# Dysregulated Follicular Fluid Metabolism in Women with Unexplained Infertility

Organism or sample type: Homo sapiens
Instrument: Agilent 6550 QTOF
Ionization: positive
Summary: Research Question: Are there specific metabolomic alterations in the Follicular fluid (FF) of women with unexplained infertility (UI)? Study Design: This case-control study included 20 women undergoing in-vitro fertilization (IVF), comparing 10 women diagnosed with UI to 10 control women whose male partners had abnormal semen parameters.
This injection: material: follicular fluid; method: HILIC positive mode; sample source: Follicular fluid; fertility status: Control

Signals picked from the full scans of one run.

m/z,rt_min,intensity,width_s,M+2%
610.3634,7.36,2.2e3,13,-
505.3095,7.36,2.0e3,17,-
442.2514,7.36,1.6e3,17,-
338.1709,7.42,8.1e3,21,-
607.2323,7.62,1.9e3,6,-
726.2819,7.64,1.6e3,6,-
964.3841,7.69,5.5e3,18,-
166.0515,7.79,5.7e3,32,-
164.0354,7.79,4.6e3,28,-
178.0516,7.79,4.5e3,25,-
754.2542,7.79,4.0e3,16,-
547.2579,7.85,8.0e3,18,-
176.1009,7.85,7.4e3,22,-
408.1879,7.85,6.3e3,21,-
312.1920,7.85,5.3e3,18,-
371.1924,7.85,5.0e3,19,-
326.1205,7.85,4.6e3,16,-
415.2058,7.85,4.1e3,34,-
344.1302,7.85,3.9e3,20,-
399.2207,7.85,3.7e3,13,-
517.1534,7.85,3.6e3,16,-
143.1158,7.85,3.6e3,56,-
373.1845,7.85,3.5e3,13,-
576.2683,7.85,2.7e3,13,-
112.0978,7.85,2.6e3,25,-
409.2418,7.85,2.6e3,20,-
424.2519,7.85,2.4e3,13,-
611.2808,7.85,2.2e3,13,-
381.2108,7.85,2.1e3,20,-
370.1755,7.85,1.9e3,16,-
298.1497,7.90,8.2e3,28,-
326.1709,7.90,7.3e3,28,-
322.1754,7.90,7.1e3,37,-
159.0738,7.90,6.8e3,22,-
427.2247,7.90,6.8e3,13,-
147.1110,7.90,6.3e3,34,-
308.1605,7.90,6.3e3,28,-
189.1572,7.90,6.2e3,28,-
397.2089,7.90,6.1e3,24,-
440.2481,7.90,5.8e3,16,-
338.1700,7.90,5.7e3,20,-
395.2274,7.90,5.5e3,20,-
409.2064,7.90,5.2e3,20,-
324.1909,7.90,4.9e3,16,-
452.2487,7.90,4.9e3,16,-
130.0937,7.90,4.8e3,37,-
383.2279,7.90,4.5e3,16,-
494.2594,7.90,4.4e3,24,-
209.0923,7.90,4.3e3,16,-
468.2397,7.90,4.3e3,20,-
203.1480,7.90,4.2e3,24,-
253.1146,7.90,4.1e3,9,-
487.1709,7.90,4.0e3,16,-
158.0889,7.90,4.0e3,44,-
340.1898,7.90,3.8e3,24,-
439.2179,7.90,3.8e3,28,-
255.1349,7.90,3.6e3,33,-
466.2643,7.90,3.6e3,20,-
511.2861,7.90,3.5e3,13,-
379.1972,7.90,3.5e3,24,-
104.1057,7.90,3.4e3,122,-
315.1738,7.90,3.3e3,9,-
454.2645,7.90,3.3e3,16,-
523.2857,7.90,3.1e3,16,-
299.0404,7.90,3.0e3,12,-
411.2225,7.90,2.8e3,24,-
424.2263,7.90,2.6e3,24,-
482.2578,7.90,2.6e3,24,-
229.1519,7.90,2.5e3,33,-
204.1205,7.90,2.5e3,109,-
367.1642,7.90,2.5e3,30,-
525.2998,7.90,2.4e3,16,-
476.2485,7.90,2.4e3,28,-
160.1312,7.90,2.2e3,44,-
363.2014,7.90,2.2e3,24,-
307.1721,7.90,2.1e3,16,-
422.2376,7.90,2.1e3,20,-
434.2381,7.90,1.8e3,24,-
508.2741,7.90,1.7e3,20,-
553.2957,7.90,1.7e3,16,-
116.0692,7.96,7.3e3,71,-
132.0750,7.96,7.2e3,44,-
522.9816,7.96,5.9e3,25,-
242.2814,7.96,5.2e3,174,-
144.1003,7.96,5.2e3,122,-
333.1056,7.96,4.9e3,135,-
194.0797,7.96,4.0e3,16,-
393.2121,7.96,3.8e3,24,-
188.1734,7.96,3.0e3,37,-
500.9959,7.96,2.5e3,30,-
146.1159,7.96,2.4e3,41,-
296.1313,7.96,2.3e3,14,-
381.1820,7.96,1.7e3,17,-
331.1075,8.01,5.7e3,14,-
295.1289,8.01,5.6e3,24,-
255.0955,8.01,5.1e3,17,-
125.0696,8.01,4.4e3,135,-
260.1465,8.01,4.2e3,25,-
642.9387,8.01,3.4e3,27,-
109.0748,8.01,2.9e3,71,-
115.0853,8.01,2.6e3,132,-
620.9531,8.01,2.6e3,27,-
740.9097,8.01,2.1e3,23,-
210.1325,8.01,2.0e3,320,-
114.0551,8.01,2.0e3,34,-
361.0926,8.01,1.9e3,38,-
331.1437,8.01,1.7e3,57,-
202.0692,8.06,4.1e3,23,-
246.0929,8.06,2.3e3,38,-
762.8965,8.06,2.2e3,27,-
112.0836,8.06,2.1e3,34,-
205.0871,8.06,1.9e3,78,-
162.0728,8.06,1.7e3,43,-
254.1039,8.06,1.7e3,14,-
129.0643,8.06,1.6e3,40,-
882.8517,8.06,1.4e3,27,-
136.0739,8.06,1.4e3,31,-
397.0075,8.06,9.5e2,14,-
264.1033,8.13,5.3e3,27,-
527.1530,8.13,4.0e3,18,-
282.1155,8.13,3.7e3,27,-
565.5607,8.13,3.0e3,126,-
217.9955,8.13,2.9e3,27,-
346.2179,8.13,2.1e3,17,-
135.0468,8.13,1.8e3,116,-
251.0732,8.13,1.3e3,57,-
191.1111,8.13,1.1e3,57,-
223.0728,8.19,3.4e3,63,-
219.0972,8.19,1.6e3,37,-
238.1143,8.26,2.2e3,21,-
192.0756,8.26,2.1e3,55,-
120.0795,8.26,2.1e3,248,-
251.0330,8.26,1.7e3,119,-
426.8230,8.26,1.2e3,72,-
133.0759,8.26,8.3e2,33,-
261.1416,8.35,6.0e3,13,-
259.0902,8.35,5.9e3,20,-
663.4475,8.35,4.8e3,112,-
250.0843,8.35,4.0e3,16,-
277.1007,8.35,3.8e3,26,-
284.8853,8.35,3.5e3,141,-
211.0694,8.35,2.6e3,26,-
232.0791,8.35,1.8e3,47,-
546.7792,8.35,1.3e3,64,-
196.0589,8.35,1.2e3,51,-
243.2846,8.35,1.1e3,76,-
266.8755,8.35,1.1e3,98,-
151.0860,8.35,1.1e3,28,-
103.0196,8.35,1.1e3,34,-
112.1102,8.35,1.0e3,45,-
786.6926,8.35,9.4e2,43,-
644.7551,8.40,2.2e3,105,-
277.1364,8.40,1.6e3,20,-
209.0988,8.40,1.3e3,20,-
320.8583,8.40,1.0e3,50,-
293.1789,8.47,5.5e3,17,-
524.7979,8.47,4.1e3,125,-
217.1268,8.47,3.9e3,14,-
328.1041,8.47,1.7e3,20,-
960.6631,8.47,1.7e3,127,-
344.2068,8.47,1.4e3,28,-
342.8444,8.47,1.0e3,38,-
181.0853,8.47,8.4e2,54,-
142.0472,8.47,7.3e2,34,-
862.6898,8.53,2.5e3,122,-
152.0694,8.53,2.1e3,48,-
840.7044,8.53,2.0e3,134,-
288.8574,8.53,1.5e3,76,-
374.9452,8.53,8.3e2,30,-
309.1613,8.63,7.6e3,17,-
184.0950,8.63,6.7e3,41,-
742.7331,8.63,5.7e3,130,-
127.0484,8.63,2.2e3,30,-
187.0750,8.63,2.1e3,137,-
764.7132,8.63,1.9e3,93,-
180.9017,8.63,1.8e3,79,-
420.8130,8.63,1.6e3,164,-
168.1106,8.63,1.2e3,51,-
201.0711,8.63,1.2e3,26,-
780.6825,8.63,1.1e3,115,-
319.1628,8.63,1.1e3,41,-
998.6164,8.63,1.0e3,62,-
516.4197,8.63,7.5e2,60,-
720.7452,8.68,4.0e3,153,-
203.1076,8.68,1.7e3,62,-
884.6704,8.68,1.2e3,56,-
244.1110,8.68,1.2e3,48,-
333.1794,8.68,1.1e3,37,-
300.8578,8.68,1.1e3,55,-
298.9512,8.68,1.0e3,55,-
384.8637,8.68,8.2e2,34,-
101.0945,8.68,8.1e2,34,-
480.8282,8.76,5.1e3,209,-
360.8694,8.76,3.2e3,218,-
103.1296,8.76,1.8e3,282,-
171.0465,8.76,1.2e3,43,-
171.0743,8.76,1.1e3,34,-
162.0606,8.76,1.1e3,25,-
174.1112,8.76,9.1e2,23,-
210.0840,8.76,8.1e2,34,-
